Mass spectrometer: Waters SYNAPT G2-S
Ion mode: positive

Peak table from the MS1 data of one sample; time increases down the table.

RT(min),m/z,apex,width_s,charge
7.17,289.178,2.6e3,16,-
7.23,342.264,1.9e4,15,1
7.23,339.178,4.8e3,15,-
7.23,301.075,3.4e3,15,-
7.23,279.094,3.2e3,15,-
7.37,355.263,1.2e4,25,-
7.37,271.188,3.2e3,16,-
7.37,465.208,2.6e3,16,-
7.37,489.245,2.2e3,21,-
7.58,209.118,7.0e3,12,-
7.70,350.254,2.8e3,23,1
7.83,316.321,1.3e4,16,-
7.91,268.264,8.7e3,24,-
7.91,139.988,2.9e3,144,-
8.05,307.188,3.0e3,15,-
8.10,359.240,1.3e4,15,1
8.24,332.331,1.4e4,16,-
8.24,241.177,2.5e3,13,-
8.43,235.169,5.6e3,20,-
8.51,360.363,3.2e3,15,-
8.57,365.136,8.7e4,12,1
8.63,669.391,4.1e3,12,-
8.63,269.209,4.0e3,15,-
8.63,652.396,3.9e3,32,-
8.63,335.219,3.4e3,20,-
8.71,565.995,3.2e4,17,-
8.71,335.126,1.3e4,13,1
8.71,595.347,1.2e4,20,-
8.71,771.459,6.9e3,13,1
8.71,351.100,6.2e3,13,-
8.71,610.356,4.5e3,17,-
8.71,279.193,2.7e3,20,-
8.76,301.141,5.4e4,20,-
8.76,705.420,2.7e4,17,-
8.76,507.293,1.4e4,21,-
8.76,522.305,7.4e3,13,-
8.76,747.470,6.7e3,13,-
8.76,661.395,5.4e3,17,-
8.76,520.318,3.7e3,13,-
8.84,573.343,4.1e3,24,-
8.84,529.315,2.5e3,28,-
8.84,617.368,2.4e3,17,-
8.98,283.224,2.2e4,15,-
8.98,683.432,1.5e4,15,-
8.98,639.407,1.4e4,15,-
8.98,327.251,5.8e3,15,-
8.98,771.484,2.9e3,12,1
9.04,331.224,2.7e4,17,-
9.04,551.355,9.7e3,17,-
9.04,313.214,7.4e3,17,1
9.04,291.230,3.0e3,20,-
9.04,376.254,2.9e3,12,-
9.24,399.308,4.3e3,28,1
9.32,341.266,8.0e4,16,1
9.32,297.240,5.0e4,16,1
9.32,385.292,4.5e4,16,1
9.32,429.318,2.5e4,16,-
9.32,443.334,5.7e3,21,1
9.32,473.345,5.0e3,21,-
9.32,487.359,3.5e3,21,1
9.51,311.256,4.7e4,16,1
9.51,355.282,1.5e4,16,1
9.51,170.097,6.2e3,257,1
9.51,184.890,3.8e3,115,-
9.51,144.102,3.0e3,99,-
9.57,337.235,1.6e4,12,-
9.78,668.617,2.5e3,21,-
9.84,325.272,8.4e3,16,1
9.92,369.297,1.6e4,15,1
9.92,413.324,1.2e4,23,-
9.92,457.350,7.0e3,15,-
10.03,550.628,6.6e3,12,-
10.03,229.141,5.3e3,255,1
10.03,215.126,4.0e3,250,-
10.03,311.126,3.8e3,20,1
10.25,427.340,2.2e3,16,-
10.50,226.952,5.3e3,183,1
10.57,362.926,2.1e3,175,-
10.63,413.266,6.4e3,28,1
10.63,125.083,2.5e3,250,1
10.71,393.297,3.5e3,16,-
10.77,553.381,2.3e3,16,-
11.23,441.298,2.3e3,36,1
11.96,173.079,1.1e4,247,-
12.02,217.105,7.1e3,250,-
12.61,273.167,2.7e3,250,-
12.75,610.183,7.8e3,16,1
13.21,216.923,5.4e3,20,-
13.21,103.956,3.7e3,23,-
13.21,352.897,3.7e3,16,-
13.27,226.952,1.8e4,12,-
13.27,158.965,7.9e3,28,-
13.27,242.926,7.8e3,12,-
13.27,362.926,7.2e3,12,-
13.27,430.914,7.1e3,12,-
13.27,122.097,3.5e3,198,-
13.27,420.884,3.4e3,12,-
13.27,378.900,3.0e3,12,-
13.27,232.897,3.0e3,16,-
13.27,194.118,2.3e3,15,-
13.27,436.860,2.3e3,12,-
13.27,447.903,2.1e3,12,-
13.35,124.088,2.9e4,12,-
13.35,118.087,1.2e4,13,-
13.35,140.069,7.3e3,23,-
13.35,230.141,6.1e3,15,-
13.35,165.114,3.7e3,12,-
13.35,148.088,2.3e3,25,-
13.41,125.987,6.9e3,16,-
13.41,144.993,3.2e3,36,-
13.41,143.960,2.5e3,12,-
13.68,113.964,1.4e4,36,1
13.74,137.988,9.2e3,44,1
13.74,141.959,3.0e3,47,-
13.74,126.972,2.3e3,55,-
13.81,190.934,5.7e3,42,-
14.14,112.957,2.2e3,50,-
